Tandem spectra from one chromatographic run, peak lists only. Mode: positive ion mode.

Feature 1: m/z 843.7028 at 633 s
(289.170,5)
(319.225,8)
(321.243,13)
(545.446,6)
(585.453,6)
(587.460,10)
(615.460,5)
(615.497,8)
(616.488,5)
(705.548,6)
(839.646,10)
(839.683,18)
(840.598,5)
(840.644,12)
(840.689,15)
(841.546,7)
(841.693,45)
(843.704,100)

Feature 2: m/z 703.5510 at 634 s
(95.094,8)
(113.065,5)
(153.055,17)
(158.974,4)
(226.917,4)
(226.953,38)
(239.231,5)
(337.236,4)
(425.301,8)
(425.328,10)
(426.318,6)
(447.310,24)
(448.311,10)
(551.503,14)
(552.490,4)
(573.486,9)
(701.532,9)
(703.544,100)

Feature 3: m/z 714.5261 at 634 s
(173.121,26)
(195.077,26)
(195.101,71)
(196.105,30)
(239.254,24)
(433.291,39)
(439.346,45)
(459.291,29)
(461.270,32)
(461.316,54)
(462.328,27)
(467.383,30)
(489.354,58)
(523.475,54)
(545.458,27)
(577.497,36)
(599.503,23)
(714.533,100)

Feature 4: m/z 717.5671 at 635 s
(109.108,3)
(195.096,15)
(211.208,4)
(239.238,7)
(439.347,5)
(440.319,3)
(459.291,3)
(461.320,25)
(462.319,6)
(489.361,15)
(490.354,6)
(523.463,6)
(545.454,9)
(577.526,5)
(714.521,6)
(715.454,4)
(715.549,30)
(717.562,100)

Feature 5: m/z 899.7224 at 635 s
(267.127,8)
(349.238,25)
(350.238,5)
(351.251,22)
(614.480,5)
(615.444,11)
(641.472,6)
(642.483,5)
(643.482,13)
(644.488,8)
(769.560,5)
(811.599,5)
(829.648,5)
(895.752,8)
(896.724,6)
(897.540,5)
(897.719,94)
(899.719,100)

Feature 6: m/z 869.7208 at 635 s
(226.951,5)
(319.218,4)
(321.233,14)
(337.284,4)
(349.187,4)
(349.237,12)
(351.254,6)
(587.472,7)
(588.445,4)
(613.472,12)
(615.473,13)
(641.517,4)
(865.641,5)
(865.691,6)
(866.628,7)
(866.705,8)
(867.704,35)
(869.725,100)

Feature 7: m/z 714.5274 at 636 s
(139.037,34)
(195.100,100)
(411.302,30)
(437.333,20)
(439.338,52)
(461.318,80)
(467.347,27)
(483.328,22)
(489.361,89)
(490.380,36)
(523.472,42)
(528.478,24)
(545.457,56)
(546.377,28)
(579.250,20)
(599.495,38)
(600.453,20)
(652.479,22)

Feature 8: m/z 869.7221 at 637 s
(293.207,4)
(319.222,3)
(321.243,14)
(322.219,4)
(322.246,3)
(349.236,8)
(351.250,6)
(549.483,5)
(587.464,4)
(588.469,5)
(613.459,5)
(615.472,11)
(617.484,5)
(730.585,4)
(865.686,4)
(866.667,5)
(867.702,29)
(869.721,100)

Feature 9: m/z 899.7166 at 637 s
(297.171,8)
(321.195,5)
(349.183,4)
(349.233,19)
(351.196,4)
(351.246,20)
(352.253,4)
(615.473,4)
(617.483,6)
(643.491,12)
(644.488,7)
(645.492,5)
(881.679,4)
(895.745,8)
(896.755,8)
(897.511,6)
(897.713,56)
(899.725,100)

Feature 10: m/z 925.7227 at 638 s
(226.954,12)
(349.207,10)
(349.238,22)
(350.229,10)
(351.249,21)
(381.260,10)
(417.282,12)
(641.496,14)
(642.478,9)
(643.501,13)
(669.488,9)
(671.490,12)
(855.680,10)
(856.724,16)
(909.744,10)
(922.715,10)
(923.728,59)
(925.732,100)

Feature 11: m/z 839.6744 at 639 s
(226.950,30)
(265.166,16)
(291.200,19)
(293.207,13)
(317.204,12)
(319.198,13)
(321.246,24)
(557.400,14)
(583.408,16)
(585.442,21)
(587.449,26)
(613.466,13)
(703.545,17)
(769.591,60)
(770.600,31)
(771.570,12)
(836.681,23)
(839.665,100)

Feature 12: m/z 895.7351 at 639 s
(267.112,11)
(321.196,14)
(321.243,21)
(349.200,13)
(349.240,22)
(351.219,12)
(351.249,29)
(585.484,9)
(615.453,18)
(617.467,12)
(641.429,11)
(641.488,12)
(643.467,14)
(645.513,12)
(892.702,9)
(893.646,12)
(893.731,10)
(895.737,100)

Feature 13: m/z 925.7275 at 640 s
(226.957,11)
(267.119,9)
(291.168,7)
(321.172,9)
(323.219,8)
(349.228,12)
(351.246,14)
(352.249,8)
(377.235,9)
(641.467,14)
(643.467,7)
(669.504,11)
(671.514,11)
(855.698,12)
(856.712,8)
(859.707,8)
(923.726,58)
(925.729,100)

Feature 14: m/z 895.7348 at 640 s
(321.192,9)
(321.241,10)
(349.207,7)
(349.235,16)
(351.248,19)
(613.439,9)
(613.489,7)
(614.490,7)
(617.480,15)
(641.466,10)
(641.495,13)
(642.485,7)
(643.498,12)
(645.510,9)
(671.537,7)
(829.678,8)
(893.704,10)
(895.737,100)

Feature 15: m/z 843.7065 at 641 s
(226.954,3)
(269.172,3)
(293.202,4)
(319.227,6)
(321.239,17)
(523.474,5)
(545.448,2)
(585.449,2)
(587.411,5)
(587.465,11)
(588.473,5)
(613.479,4)
(615.493,7)
(839.659,3)
(839.690,3)
(840.672,5)
(841.684,31)
(843.705,100)

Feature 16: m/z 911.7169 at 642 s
(337.230,19)
(365.274,10)
(655.482,10)
(823.591,18)
(823.648,20)
(824.604,12)
(824.676,9)
(841.687,14)
(842.675,15)
(843.571,15)
(843.706,100)
(844.697,46)
(845.653,16)
(845.719,15)
(846.688,16)
(893.681,9)
(909.710,23)
(911.713,61)

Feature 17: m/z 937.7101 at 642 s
(226.960,7)
(294.945,5)
(321.218,5)
(615.467,5)
(655.475,6)
(867.701,7)
(868.694,7)
(869.552,7)
(869.600,17)
(869.718,100)
(870.547,6)
(870.725,41)
(871.625,5)
(871.717,26)
(872.728,6)
(933.726,6)
(934.739,6)
(935.694,6)

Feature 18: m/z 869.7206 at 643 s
(319.216,3)
(321.239,12)
(322.242,2)
(337.274,2)
(351.249,2)
(549.486,4)
(571.463,2)
(587.464,8)
(613.479,6)
(614.486,2)
(615.496,8)
(616.502,3)
(641.514,3)
(645.500,2)
(866.675,2)
(867.584,2)
(867.710,17)
(869.719,100)

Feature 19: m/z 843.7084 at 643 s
(109.103,3)
(239.237,3)
(293.199,4)
(319.220,3)
(321.238,14)
(322.241,4)
(523.482,3)
(545.432,3)
(563.438,3)
(587.460,12)
(588.461,4)
(613.467,3)
(615.453,5)
(615.494,7)
(616.493,7)
(840.662,3)
(841.685,41)
(843.704,100)

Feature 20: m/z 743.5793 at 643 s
(95.083,8)
(95.097,6)
(167.072,11)
(195.099,14)
(439.341,8)
(461.325,22)
(462.338,6)
(465.351,5)
(487.341,13)
(488.345,6)
(489.357,13)
(490.349,5)
(549.487,7)
(577.514,15)
(599.507,9)
(600.499,5)
(741.563,5)
(743.570,100)

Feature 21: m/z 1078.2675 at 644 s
(167.060,7)
(226.950,16)
(299.067,12)
(300.066,9)
(301.059,6)
(355.068,22)
(356.072,13)
(357.043,9)
(357.085,7)
(359.029,15)
(371.103,8)
(372.098,5)
(373.097,8)
(429.088,6)
(430.093,6)
(431.078,5)
(870.718,10)
(1078.271,100)

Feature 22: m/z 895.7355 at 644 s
(321.219,10)
(321.246,10)
(323.226,6)
(349.234,11)
(351.215,5)
(351.250,23)
(613.417,6)
(613.480,11)
(614.453,6)
(614.489,5)
(615.416,5)
(617.478,5)
(641.470,13)
(643.498,9)
(797.585,5)
(893.675,7)
(893.738,7)
(895.740,100)

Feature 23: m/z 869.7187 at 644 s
(291.192,2)
(293.208,3)
(319.210,2)
(321.238,12)
(322.243,2)
(549.479,3)
(571.463,3)
(587.470,6)
(588.467,3)
(613.478,6)
(614.470,3)
(615.490,7)
(616.509,2)
(641.514,5)
(642.506,2)
(866.696,3)
(867.708,17)
(869.717,100)

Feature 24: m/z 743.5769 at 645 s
(127.078,3)
(167.070,10)
(195.102,6)
(200.962,5)
(239.234,3)
(439.341,6)
(459.313,3)
(461.324,12)
(462.328,4)
(466.336,4)
(487.328,10)
(488.355,4)
(489.377,6)
(490.365,4)
(577.518,7)
(599.483,3)
(600.501,4)
(743.580,100)

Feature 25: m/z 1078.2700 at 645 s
(226.955,18)
(299.064,9)
(355.026,5)
(355.071,15)
(356.070,11)
(357.065,11)
(358.076,6)
(360.020,5)
(361.018,6)
(371.094,22)
(373.093,14)
(374.091,5)
(429.086,9)
(430.106,6)
(446.116,7)
(869.729,9)
(870.745,9)
(1078.266,100)

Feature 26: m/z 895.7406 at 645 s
(109.105,5)
(317.208,4)
(319.232,8)
(321.232,12)
(349.240,8)
(351.255,14)
(613.484,12)
(614.479,6)
(615.454,8)
(641.509,7)
(642.475,5)
(643.483,8)
(645.516,5)
(827.665,10)
(828.545,5)
(891.758,4)
(893.721,13)
(895.731,100)

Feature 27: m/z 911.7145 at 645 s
(321.235,11)
(333.207,9)
(337.167,9)
(615.487,9)
(631.483,11)
(657.485,9)
(823.628,15)
(841.695,35)
(842.646,10)
(842.701,16)
(843.703,100)
(844.629,17)
(844.708,58)
(845.483,9)
(845.700,28)
(908.724,10)
(909.701,11)
(911.719,78)

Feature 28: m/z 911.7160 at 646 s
(226.946,8)
(321.239,24)
(335.198,8)
(337.237,16)
(587.476,13)
(599.428,7)
(629.473,10)
(631.495,10)
(809.613,9)
(823.623,14)
(841.703,19)
(842.687,13)
(843.703,100)
(844.594,8)
(844.700,50)
(845.676,24)
(908.708,7)
(909.715,17)

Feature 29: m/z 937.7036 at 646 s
(158.967,5)
(321.233,8)
(587.472,5)
(613.490,6)
(867.702,10)
(868.722,8)
(869.563,10)
(869.729,100)
(870.532,5)
(870.585,5)
(870.725,41)
(871.705,18)
(871.730,18)
(872.704,7)
(933.721,7)

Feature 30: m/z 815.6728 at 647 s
(239.238,8)
(291.188,7)
(292.192,6)
(293.205,26)
(321.231,9)
(406.290,6)
(545.299,7)
(559.406,9)
(560.437,6)
(587.459,23)
(588.440,7)
(743.587,10)
(744.523,8)
(744.584,15)
(745.598,8)
(813.568,9)
(813.627,19)
(815.669,100)

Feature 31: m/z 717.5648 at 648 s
(145.090,4)
(167.073,9)
(239.235,8)
(240.247,5)
(439.338,12)
(440.332,5)
(461.317,33)
(462.318,9)
(489.341,6)
(551.493,11)
(552.444,3)
(573.487,3)
(714.495,8)
(714.575,4)
(714.804,4)
(715.005,4)
(715.549,13)
(717.560,100)

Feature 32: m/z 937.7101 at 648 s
(226.932,4)
(321.244,13)
(363.189,5)
(549.484,6)
(613.486,6)
(867.720,12)
(868.699,5)
(869.513,6)
(869.592,10)
(869.715,100)
(870.557,6)
(870.728,50)
(871.683,12)
(871.731,16)
(872.741,6)
(933.720,8)
(935.740,7)
(937.715,12)

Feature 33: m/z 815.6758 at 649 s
(137.131,9)
(191.170,5)
(226.967,8)
(239.097,5)
(293.208,13)
(321.233,8)
(531.378,5)
(559.421,14)
(560.444,12)
(587.451,18)
(588.470,6)
(589.467,6)
(744.578,17)
(745.563,6)
(746.612,5)
(813.605,15)
(813.653,12)
(815.676,100)

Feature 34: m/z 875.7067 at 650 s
(241.100,6)
(321.249,8)
(322.251,7)
(323.215,11)
(324.222,8)
(351.222,9)
(351.253,27)
(589.477,7)
(617.481,18)
(618.471,7)
(619.483,6)
(645.510,13)
(743.561,9)
(871.607,7)
(871.734,37)
(872.705,25)
(873.717,100)
(875.718,38)

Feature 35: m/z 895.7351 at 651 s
(293.216,5)
(319.229,6)
(321.234,11)
(323.225,4)
(349.228,7)
(351.246,7)
(575.501,5)
(613.469,10)
(614.477,7)
(615.415,4)
(617.467,4)
(639.501,4)
(641.507,10)
(642.504,5)
(643.478,6)
(893.662,10)
(893.723,23)
(895.738,100)

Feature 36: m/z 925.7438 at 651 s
(107.085,10)
(323.219,12)
(347.192,8)
(349.240,8)
(351.248,21)
(643.468,10)
(643.507,14)
(644.477,8)
(671.533,10)
(855.619,8)
(855.682,12)
(855.721,12)
(856.710,17)
(922.743,10)
(923.601,10)
(923.667,21)
(923.732,57)
(925.747,100)

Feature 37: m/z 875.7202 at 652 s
(195.098,7)
(322.249,5)
(323.213,13)
(349.238,11)
(351.248,20)
(352.242,10)
(538.493,5)
(617.481,20)
(644.499,6)
(645.500,12)
(646.530,7)
(757.602,10)
(870.718,5)
(871.560,5)
(871.731,52)
(872.666,17)
(872.717,29)
(873.717,100)

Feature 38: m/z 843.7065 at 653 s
(291.194,3)
(293.204,5)
(319.221,10)
(321.238,12)
(322.243,3)
(523.464,4)
(545.454,4)
(585.450,4)
(586.446,4)
(587.462,16)
(588.470,6)
(613.482,6)
(614.482,4)
(615.496,8)
(616.506,3)
(841.691,63)
(843.703,100)

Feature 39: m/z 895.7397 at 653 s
(293.212,4)
(319.230,7)
(321.240,12)
(322.243,4)
(349.244,4)
(351.247,10)
(575.506,5)
(611.468,5)
(613.481,13)
(614.481,5)
(615.487,4)
(617.442,4)
(639.484,4)
(641.513,9)
(643.492,4)
(757.578,3)
(893.724,20)
(895.737,100)

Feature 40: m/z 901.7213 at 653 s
(267.123,6)
(297.167,4)
(323.216,10)
(351.207,6)
(351.247,16)
(352.249,5)
(617.478,13)
(643.486,12)
(645.453,5)
(645.500,8)
(646.500,5)
(783.599,4)
(897.728,14)
(898.648,7)
(898.734,17)
(899.510,6)
(899.729,100)
(901.719,44)

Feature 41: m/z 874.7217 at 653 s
(321.239,18)
(322.240,10)
(323.224,12)
(351.217,6)
(351.251,16)
(588.455,7)
(614.486,9)
(616.469,7)
(616.498,8)
(617.465,9)
(618.454,9)
(642.490,6)
(645.511,8)
(870.611,12)
(870.721,100)
(871.724,83)
(872.704,42)
(874.714,54)

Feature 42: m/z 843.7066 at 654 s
(291.193,5)
(293.209,10)
(319.226,12)
(320.230,4)
(321.242,14)
(523.463,3)
(559.436,3)
(585.453,6)
(586.462,3)
(587.466,17)
(588.470,4)
(613.481,8)
(615.490,8)
(841.466,3)
(841.693,76)
(843.708,100)

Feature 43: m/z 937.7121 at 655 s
(293.219,7)
(321.239,10)
(337.227,5)
(585.455,5)
(587.462,7)
(615.473,5)
(867.597,5)
(867.703,30)
(868.646,9)
(868.713,12)
(869.719,100)
(870.523,5)
(870.569,7)
(870.726,65)
(871.720,28)
(872.724,6)
(933.752,5)
(937.723,13)

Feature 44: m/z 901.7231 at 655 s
(267.122,5)
(323.221,13)
(351.257,18)
(352.253,5)
(617.472,11)
(618.480,5)
(643.494,9)
(645.497,6)
(843.690,4)
(897.713,11)
(898.637,7)
(898.725,8)
(899.519,6)
(899.732,100)
(901.735,33)

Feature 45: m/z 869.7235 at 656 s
(291.195,3)
(293.205,4)
(319.222,8)
(321.242,8)
(322.246,4)
(549.491,5)
(571.467,3)
(585.452,3)
(587.468,6)
(588.460,3)
(611.473,2)
(613.483,7)
(614.477,3)
(615.492,6)
(616.513,2)
(641.520,2)
(867.705,44)
(869.720,100)

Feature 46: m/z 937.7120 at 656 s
(121.106,4)
(226.953,4)
(293.177,5)
(321.245,6)
(571.495,4)
(587.479,4)
(613.472,4)
(655.469,5)
(867.695,26)
(868.717,14)
(869.721,100)
(870.610,7)
(870.730,49)
(871.739,27)
(933.762,6)
(934.748,6)

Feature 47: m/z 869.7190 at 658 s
(293.212,3)
(319.223,12)
(320.228,2)
(321.240,9)
(549.498,3)
(571.469,3)
(585.448,4)
(586.451,2)
(587.464,6)
(588.470,3)
(611.461,3)
(613.479,9)
(614.479,3)
(615.489,5)
(639.500,2)
(867.707,55)
(869.720,100)

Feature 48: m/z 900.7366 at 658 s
(109.107,8)
(297.164,9)
(323.218,33)
(324.213,10)
(349.212,9)
(351.252,31)
(352.255,11)
(614.472,10)
(617.463,26)
(618.481,10)
(643.492,16)
(644.487,8)
(645.484,16)
(896.681,17)
(896.743,67)
(897.712,62)
(898.721,32)
(900.741,100)

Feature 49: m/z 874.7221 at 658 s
(109.109,6)
(293.208,5)
(294.213,7)
(321.231,10)
(322.242,8)
(323.220,25)
(351.237,8)
(561.411,5)
(588.463,10)
(614.491,10)
(615.492,5)
(617.479,11)
(618.470,7)
(645.515,5)
(870.724,100)
(871.725,67)
(872.737,29)
(874.719,58)

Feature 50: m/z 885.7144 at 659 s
(293.212,10)
(309.178,8)
(323.209,7)
(335.224,15)
(337.235,14)
(431.258,8)
(551.512,7)
(629.473,8)
(631.495,7)
(657.470,9)
(797.635,11)
(815.643,20)
(816.666,20)
(817.683,9)
(881.705,7)
(882.669,10)
(883.713,18)
(885.711,100)

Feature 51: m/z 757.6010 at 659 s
(141.099,6)
(181.085,18)
(265.262,7)
(299.066,9)
(356.074,5)
(359.025,6)
(430.080,7)
(453.350,6)
(454.363,6)
(475.341,16)
(479.373,7)
(501.261,5)
(501.346,6)
(501.370,9)
(577.511,12)
(599.498,6)
(755.593,8)
(757.597,100)

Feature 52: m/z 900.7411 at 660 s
(323.221,61)
(324.219,22)
(349.235,22)
(351.254,49)
(591.421,15)
(613.481,13)
(614.476,19)
(617.465,35)
(643.487,33)
(645.504,16)
(769.597,19)
(783.624,23)
(896.676,34)
(896.738,69)
(897.682,56)
(897.738,100)
(898.645,29)
(898.729,59)

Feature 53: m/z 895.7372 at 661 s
(291.186,4)
(293.207,4)
(319.222,16)
(321.239,5)
(323.226,6)
(351.247,6)
(575.503,4)
(597.478,4)
(611.463,6)
(613.473,6)
(614.492,5)
(639.499,7)
(641.516,4)
(642.439,3)
(643.494,3)
(893.570,3)
(893.723,46)
(895.733,100)

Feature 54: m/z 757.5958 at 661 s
(97.077,5)
(109.096,5)
(146.982,7)
(181.088,15)
(225.042,6)
(239.087,7)
(299.040,9)
(341.318,5)
(355.071,7)
(453.364,7)
(475.334,19)
(501.367,12)
(577.498,5)
(599.500,8)
(754.519,5)
(755.538,6)
(755.693,6)
(757.596,100)

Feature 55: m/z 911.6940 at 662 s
(293.211,9)
(319.225,10)
(321.243,11)
(337.234,13)
(349.215,7)
(577.515,7)
(587.470,16)
(588.428,9)
(841.687,52)
(842.683,45)
(843.610,25)
(843.703,100)
(844.712,61)
(845.686,15)
(845.724,20)
(846.715,10)
(909.565,8)
(909.689,8)

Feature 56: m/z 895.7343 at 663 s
(291.195,8)
(293.206,5)
(319.226,21)
(321.237,9)
(349.239,4)
(351.247,5)
(611.460,9)
(612.471,5)
(613.484,12)
(614.487,6)
(639.497,4)
(640.495,5)
(641.514,8)
(643.478,5)
(757.605,4)
(893.554,5)
(893.717,63)
(895.733,100)

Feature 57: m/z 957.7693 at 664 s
(226.943,17)
(381.258,18)
(559.395,7)
(675.471,7)
(675.523,12)
(869.626,9)
(869.702,7)
(870.713,9)
(885.727,7)
(887.730,10)
(889.766,7)
(893.719,22)
(895.699,11)
(953.730,10)
(954.691,10)
(954.745,10)
(955.768,19)
(957.771,100)

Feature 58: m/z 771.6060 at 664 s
(95.095,6)
(121.107,7)
(195.098,16)
(226.949,10)
(265.269,6)
(430.892,5)
(487.313,5)
(489.356,14)
(490.366,15)
(493.394,6)
(515.364,14)
(516.363,5)
(517.395,7)
(599.501,6)
(769.425,7)
(769.531,10)
(769.586,14)
(771.610,100)

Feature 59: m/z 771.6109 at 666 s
(195.100,14)
(196.105,4)
(223.106,3)
(226.957,7)
(286.995,3)
(370.234,3)
(430.906,3)
(467.371,5)
(489.345,7)
(490.340,5)
(515.369,14)
(516.354,4)
(577.509,4)
(599.473,4)
(653.570,4)
(769.517,3)
(769.572,13)
(771.606,100)

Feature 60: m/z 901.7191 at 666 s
(221.116,6)
(297.157,5)
(323.215,19)
(351.174,6)
(351.246,13)
(617.469,10)
(643.478,14)
(769.599,5)
(783.606,5)
(811.646,6)
(841.688,6)
(897.743,16)
(898.700,9)
(898.743,18)
(899.473,7)
(899.577,7)
(899.725,100)
(901.724,55)

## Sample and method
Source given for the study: animalia
Instrument: maXis
Preparation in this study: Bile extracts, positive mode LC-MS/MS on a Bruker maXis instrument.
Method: positive mode LC-MS/MS, maXis
Material: bile
Data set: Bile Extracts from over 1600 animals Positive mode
